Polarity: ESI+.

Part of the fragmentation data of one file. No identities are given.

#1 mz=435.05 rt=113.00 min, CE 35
367.46 100
300.28 23
417.17 9

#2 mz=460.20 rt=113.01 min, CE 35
415.19 100
393.76 12
295.10 7
397.38 4
326.79 4

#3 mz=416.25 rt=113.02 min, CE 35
118.96 100
295.14 38
119.92 20
132.97 18
277.03 15
126.81 12
246.89 8
296.18 7
279.21 7
151.00 6
259.10 5

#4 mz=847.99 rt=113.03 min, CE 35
778.55 100
834.98 86
829.50 83
834.20 82
771.11 74
836.42 65
666.26 63
786.20 62
662.24 48
833.51 43
756.26 40
832.75 39
692.72 36
407.54 34
777.04 31
678.48 31
831.49 30
839.50 30

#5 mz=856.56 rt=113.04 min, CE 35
648.56 100
441.73 25
838.99 21
649.38 18
722.16 16
788.39 14
500.19 13
837.90 11
374.82 9
307.53 7
765.99 7
703.50 7
767.63 7
786.03 6
766.60 6
577.38 6
701.99 6
698.06 6

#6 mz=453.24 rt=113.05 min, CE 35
385.83 100
397.15 83
435.19 58
438.29 39
319.12 36
363.81 30
277.09 29
453.01 28
378.87 24
396.16 24
381.21 22
386.86 22
425.91 21
290.80 20
247.14 19
288.75 19
233.02 17
444.58 16

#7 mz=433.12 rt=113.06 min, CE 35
416.30 100
415.43 77
388.15 4

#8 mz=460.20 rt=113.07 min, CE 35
415.12 100
441.86 5
393.79 5

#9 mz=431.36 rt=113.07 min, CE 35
360.77 100
343.00 42
373.21 27
360.04 22
413.09 21
363.80 21
342.12 19
358.98 17
404.99 16
422.42 13
431.15 11
345.15 11
420.18 9
289.10 9
305.58 9
340.86 9
420.86 8
388.00 8

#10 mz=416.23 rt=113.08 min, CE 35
118.86 100
120.03 30
295.15 30
132.99 15
296.16 13
277.06 11
247.00 8
278.11 8
126.82 8
279.14 5
133.93 5
259.00 5

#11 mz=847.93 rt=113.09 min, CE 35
833.22 100
699.90 61
769.44 57
837.53 51
647.14 46
697.36 44
592.34 36
775.88 31
785.67 30
415.29 30
830.00 30
704.58 30
656.70 28
713.58 28
594.07 24
432.44 23
830.96 22
777.78 21

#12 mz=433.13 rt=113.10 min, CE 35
416.22 100
415.33 33

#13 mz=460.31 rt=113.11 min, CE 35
415.25 100
295.15 13
414.62 11
393.48 8
326.75 5
397.23 5

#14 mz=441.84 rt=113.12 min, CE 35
374.59 100
307.63 31

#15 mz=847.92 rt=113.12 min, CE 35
829.91 100
833.27 81
834.94 74
415.41 69
780.01 49
711.72 45
787.16 45
832.41 40
432.11 38
433.13 37
829.18 35
830.58 33
783.89 31
416.36 31
640.65 31
713.02 27
737.26 27
620.53 26

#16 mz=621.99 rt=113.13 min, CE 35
603.67 100
615.46 53
582.02 48
484.59 46
601.56 45
535.00 42
556.64 41
537.29 40
487.19 38
554.42 37
578.08 36
449.93 36
577.09 36
498.63 34
512.64 34
614.00 32
604.47 31
566.04 29

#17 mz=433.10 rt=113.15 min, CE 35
416.19 100
415.22 46

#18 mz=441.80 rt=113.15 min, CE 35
374.65 100
307.55 36

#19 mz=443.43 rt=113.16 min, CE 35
375.91 100
308.90 38

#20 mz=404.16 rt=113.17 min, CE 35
336.95 100
348.18 78
322.70 68
386.32 67
404.05 61
394.69 61
360.75 61
287.91 59
376.89 58
393.86 58
337.77 57
354.66 53
396.92 52
362.42 49
387.19 48
397.69 45
378.76 41
313.42 36

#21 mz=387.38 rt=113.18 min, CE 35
331.19 100

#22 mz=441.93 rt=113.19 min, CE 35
374.57 100
307.63 31

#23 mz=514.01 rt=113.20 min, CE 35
453.29 100
380.07 50
334.08 40
469.93 34
274.20 22
467.91 21
205.84 21
454.15 17
303.99 16
260.06 15
248.08 14
495.39 13
457.51 13
440.49 13
470.77 12
468.56 11
504.73 11
446.28 11

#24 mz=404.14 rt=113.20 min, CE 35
385.99 100
404.04 92
336.82 70
379.66 46
377.76 40
287.97 37
322.24 33
401.47 32
331.49 32
378.90 31
290.29 30
387.07 29
359.90 28
380.98 28
388.76 28
376.11 27
394.44 27
387.94 26

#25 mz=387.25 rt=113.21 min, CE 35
331.17 100

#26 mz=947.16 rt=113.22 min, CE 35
929.83 100
929.19 60
882.91 19
758.79 14
934.25 12
926.98 11
760.50 9
789.26 9
812.92 9
583.31 8
805.58 8
773.14 8
650.86 7
780.05 7
496.96 6
854.06 6
942.45 6
627.49 6

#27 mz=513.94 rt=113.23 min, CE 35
380.09 100
334.05 62
468.03 61
205.90 48
274.05 48
453.33 44
248.01 42
303.90 37
260.06 19
290.14 17
382.07 17
286.14 15
485.62 14
309.12 14
199.93 13
245.99 12
470.80 12
277.61 11

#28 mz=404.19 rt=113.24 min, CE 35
386.08 100
404.03 98
379.08 87
386.98 69
337.57 53
389.14 50
398.30 44
359.90 42
336.74 39
360.83 38
377.94 38
333.05 37
346.36 36
402.24 34
358.96 30
315.05 29
222.21 28
385.42 28

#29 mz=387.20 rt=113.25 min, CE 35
331.10 100

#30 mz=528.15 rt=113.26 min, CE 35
394.06 100
468.13 52
415.20 20
334.01 18
384.02 14
259.85 11
361.92 9
229.89 7
324.25 6
363.97 5
382.15 5
274.14 5
304.05 4

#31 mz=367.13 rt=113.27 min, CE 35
300.16 100
349.32 40
366.87 38
310.84 22
297.90 18
323.14 17
344.02 17
348.39 15
232.99 15
340.72 14
325.81 13
342.12 12
329.90 11
299.27 10
357.84 10
302.58 10
352.64 10
294.06 10

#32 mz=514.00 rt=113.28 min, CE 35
453.24 100
380.09 38
273.97 27
471.27 21
468.33 18
470.27 18
344.33 15
334.11 14
304.10 11
297.09 11
379.17 11
495.14 10
205.98 10
384.19 10
447.11 10
308.95 9
247.96 9
439.70 9

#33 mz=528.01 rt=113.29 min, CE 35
393.96 100
468.10 63
334.03 17
259.91 12
383.96 12
415.20 10
362.00 9
381.96 9
324.05 8
229.74 7
363.91 6
499.84 6
485.20 5
482.21 5
304.06 4
308.01 4

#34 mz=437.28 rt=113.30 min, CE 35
303.00 100

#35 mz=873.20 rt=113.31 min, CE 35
857.46 100
738.90 87
855.10 81
796.62 58
401.43 54
790.78 48
575.10 37
805.33 32
639.06 31
808.98 31
665.47 29
797.40 27
709.88 25
749.24 25
488.38 23
858.31 22
741.11 22
598.64 21

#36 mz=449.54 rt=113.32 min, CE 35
433.16 100
393.24 77
431.13 50
382.04 47
376.88 28
407.16 27
432.15 24
383.06 24
300.88 22
333.07 22
373.24 22
440.77 19
408.51 18
392.20 18
384.92 18
363.11 16
375.21 15
374.39 14

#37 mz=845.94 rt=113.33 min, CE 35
828.64 100
693.79 59
832.34 35
827.79 22
712.22 22
434.79 18
616.42 16
675.10 16
762.73 15
590.39 15
834.63 15
452.43 15
502.69 13
575.14 13
652.50 12
776.40 12
365.22 12
727.23 11

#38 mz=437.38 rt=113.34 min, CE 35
303.08 100
304.20 6

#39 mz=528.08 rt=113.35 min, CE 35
394.01 100
468.18 48
333.89 17
259.85 14
415.23 14
361.96 9
384.09 9
229.81 8
381.90 7
324.10 7
363.93 4

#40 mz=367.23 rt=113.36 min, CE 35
299.93 100
366.94 66
297.78 38
349.08 37
323.87 35
343.76 32
323.12 25
326.05 22
310.69 16
279.83 16
291.02 15
295.27 15
331.88 13
365.03 13
363.01 13
329.09 12
276.67 12
354.94 12

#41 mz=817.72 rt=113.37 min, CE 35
800.41 100
802.27 58
797.37 42
682.88 40
741.89 36
753.24 36
801.04 36
666.79 34
705.45 29
802.92 29
746.02 27
799.49 27
726.46 26
790.74 25
689.93 25
508.39 24
744.06 24
687.54 21

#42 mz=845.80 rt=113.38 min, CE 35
827.69 100
830.58 69
828.64 56
802.49 44
805.97 33
496.50 27
819.11 26
379.00 25
723.25 24
829.55 24
665.41 24
697.64 23
658.18 21
685.79 20
715.51 20
466.25 18
704.88 17
696.19 15

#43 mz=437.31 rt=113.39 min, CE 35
303.14 100

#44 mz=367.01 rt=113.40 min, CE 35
300.21 100
366.82 42
323.12 39
348.49 37
349.36 36
326.13 29
307.17 26
344.07 24
340.57 19
338.16 19
357.02 17
309.12 16
258.35 15
325.10 15
296.86 14
297.65 14
346.17 13
361.92 13

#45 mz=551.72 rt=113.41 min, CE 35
534.03 100
489.21 85
508.27 65
551.91 59
484.90 46
490.11 42
438.52 41
469.46 39
461.54 39
436.54 38
533.09 38
416.73 37
477.72 34
543.05 33
506.34 32
542.14 31
488.24 31
376.25 30

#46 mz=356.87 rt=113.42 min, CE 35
356.91 100
287.05 75
285.96 53
284.92 40
339.21 33
338.26 29
269.02 29
301.07 28
268.03 24
289.74 19
297.12 18
343.77 17
313.51 17
312.42 16
330.94 16
328.03 16
350.16 16
328.92 15

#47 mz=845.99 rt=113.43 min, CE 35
828.07 100
827.27 55
828.76 50
687.60 44
774.59 38
615.83 37
812.72 35
778.69 35
725.17 29
754.56 29
719.73 29
782.87 26
566.46 23
830.96 19
845.71 18
783.90 17
364.60 17
688.24 16

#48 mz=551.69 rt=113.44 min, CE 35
533.33 100
492.44 75
534.23 65
542.39 64
475.57 42
507.25 41
432.50 40
365.33 40
418.39 38
425.16 38
543.58 35
482.72 34
478.39 33
446.12 32
508.63 32
506.12 31
428.20 31
468.48 28

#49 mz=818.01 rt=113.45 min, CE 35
801.80 100
775.34 75
452.65 63
629.46 51
645.42 51
800.44 50
752.80 45
618.18 45
656.21 44
615.52 35
684.45 34
649.58 34
683.72 34
806.80 34
569.09 29
403.24 27
802.52 27
529.17 26

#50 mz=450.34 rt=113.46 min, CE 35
382.55 100
450.01 60
431.87 55
376.26 54
422.29 51
394.05 51
433.41 46
435.23 44
383.45 44
316.13 39
409.10 35
441.49 35
432.62 35
334.04 32
329.92 30
434.34 29
366.95 27
436.18 27

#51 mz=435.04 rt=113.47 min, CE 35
367.40 100
300.34 30
417.29 7
368.27 4

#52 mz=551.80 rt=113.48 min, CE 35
533.86 100
411.45 69
495.17 50
539.48 45
506.29 44
523.29 33
533.03 30
534.71 29
490.13 26
496.50 24
423.20 24
486.15 23
435.77 22
551.87 21
383.39 20
387.98 20
381.87 20
491.08 20

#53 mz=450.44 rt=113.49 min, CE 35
382.83 100
432.26 59
315.68 41
450.21 40
406.30 30
394.10 27
374.25 25
435.33 25
390.18 24
440.84 19
360.03 16
383.61 16
421.71 14
433.35 14
408.41 14
447.81 14
362.28 14
391.11 11

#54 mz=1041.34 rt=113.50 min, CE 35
1026.86 100
958.49 93
977.55 83
1023.55 58
829.97 56
913.62 52
955.57 36
1021.50 33
907.62 31
869.79 24
910.84 21
858.41 18
813.61 18
426.59 17
882.59 16
846.45 15
980.28 15
794.54 14

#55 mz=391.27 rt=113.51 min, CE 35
148.93 100
373.02 51
368.01 32
316.98 31
333.08 31
166.82 30
323.33 29
381.70 29
324.20 24
350.08 21
349.15 21
365.79 21
334.98 21
320.33 20
374.07 19
385.77 19
331.00 19
304.75 18

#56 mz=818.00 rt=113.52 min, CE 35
799.39 100
803.26 90
800.52 84
689.54 72
700.60 64
752.97 58
741.24 53
587.30 51
537.82 51
712.90 44
653.11 42
683.09 41
734.42 40
589.76 38
647.54 36
776.97 34
618.02 34
730.28 34

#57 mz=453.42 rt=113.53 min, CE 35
397.22 100
435.22 93
387.00 77
330.93 77
410.22 59
363.72 54
319.25 43
436.37 41
412.32 39
385.60 39
380.05 37
398.42 36
391.23 31
393.10 29
409.19 28
445.44 27
395.79 23
393.85 22

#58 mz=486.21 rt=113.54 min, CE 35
280.92 100
298.71 43
457.99 34
306.22 18
409.15 11
237.13 10
425.23 7
471.03 7
458.97 7
340.23 7
357.98 7
410.13 6
291.04 5
254.89 4
375.81 4

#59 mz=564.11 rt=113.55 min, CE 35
504.12 100
522.27 78
546.03 65
521.46 64
358.88 43
563.85 42
523.28 37
429.70 34
519.85 31
451.41 26
540.83 25
547.44 24
411.26 21
438.20 21
508.14 19
544.02 19
500.27 17
412.15 17

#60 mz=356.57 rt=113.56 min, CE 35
285.93 100
356.96 87
356.19 73
286.99 54
338.19 39
313.24 29
333.24 27
267.07 26
315.08 24
284.81 24
267.98 24
328.30 20
312.10 20
349.29 18
339.91 17
301.13 16
283.97 14
297.11 14

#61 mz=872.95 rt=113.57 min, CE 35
853.84 100
848.42 69
861.13 58
688.29 50
796.58 49
855.59 47
696.29 42
488.69 32
680.69 32
802.54 26
539.02 26
793.50 25
854.52 20
642.69 18
787.61 18
428.46 17
319.39 16
715.63 16

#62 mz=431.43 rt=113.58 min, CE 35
360.92 100
360.04 75
343.02 72
358.70 40
363.40 26
413.28 25
320.85 24
341.20 15
388.52 11
418.87 11
348.93 9
319.10 9
297.17 9
417.08 8
415.27 7
208.82 7
278.94 7
308.47 6

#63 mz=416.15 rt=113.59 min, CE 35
118.87 100
295.07 36
277.01 17
132.86 16
126.85 11
246.98 8
279.23 6
150.98 4
258.89 4

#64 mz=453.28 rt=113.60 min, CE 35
435.18 100
453.00 56
412.03 47
319.24 42
397.17 36
409.07 28
365.69 25
385.41 24
432.79 23
396.34 21
429.33 19
307.23 18
393.39 18
387.31 17
392.21 17
277.04 17
336.38 17
440.17 16

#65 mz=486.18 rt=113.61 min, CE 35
281.00 100
457.97 86
298.71 36
358.06 24
340.04 17
306.04 16
425.28 12
375.67 12
410.25 9
237.06 9
471.05 9
409.14 8
430.04 8
330.04 7
298.05 6
323.74 5
254.74 5
468.25 4

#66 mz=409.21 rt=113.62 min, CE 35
353.11 100
318.91 43
365.84 43
390.91 39
400.37 33
364.75 33
392.89 28
374.35 27
339.39 25
356.16 25
238.98 22
350.69 20
394.95 20
290.81 20
237.14 19
322.56 19
349.27 19
320.01 19

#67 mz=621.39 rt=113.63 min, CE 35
553.91 100
486.87 17
603.06 9
413.91 8
559.08 7
554.76 5
415.20 4

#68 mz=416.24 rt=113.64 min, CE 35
118.90 100
119.94 40
295.06 33
296.10 21
331.21 16
132.90 16
277.00 15
126.79 10
278.07 7
357.02 7
369.92 7
246.95 6
359.37 6
259.15 6
332.19 5
247.99 5
398.19 5
300.09 5

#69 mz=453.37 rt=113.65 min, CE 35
435.08 100
436.03 45
397.05 39
387.25 36
363.91 35
386.03 34
319.08 30
425.91 27
448.76 27
268.38 27
398.06 26
302.98 26
412.08 24
377.06 24
380.36 23
362.58 22
381.50 22
331.19 22

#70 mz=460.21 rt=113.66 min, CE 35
415.22 100
295.14 8
397.32 6

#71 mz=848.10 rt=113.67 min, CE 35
780.09 100
830.33 91
831.10 60
799.54 49
782.16 34
769.30 30
535.48 30
631.19 30
757.95 26
693.26 26
470.29 25
786.44 24
432.69 24
505.43 22
733.36 22
726.91 22
622.77 21
593.26 19

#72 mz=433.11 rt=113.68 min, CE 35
416.17 100
388.29 12

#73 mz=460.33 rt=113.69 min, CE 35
415.25 100
443.96 32
392.38 20
441.82 20
388.17 15
295.36 12
383.73 12
416.63 11
458.62 11
333.28 10
445.27 9
310.85 8
451.23 7
409.73 7
330.90 6
386.38 6
400.02 6
397.44 6

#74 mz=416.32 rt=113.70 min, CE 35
118.87 100
119.88 60
296.14 33
331.27 27
295.08 25
132.93 17
332.36 10
133.94 9
126.94 9
345.88 9
372.26 9
261.93 9
277.86 9
300.06 8
248.06 8
398.09 8
276.82 8
344.73 8
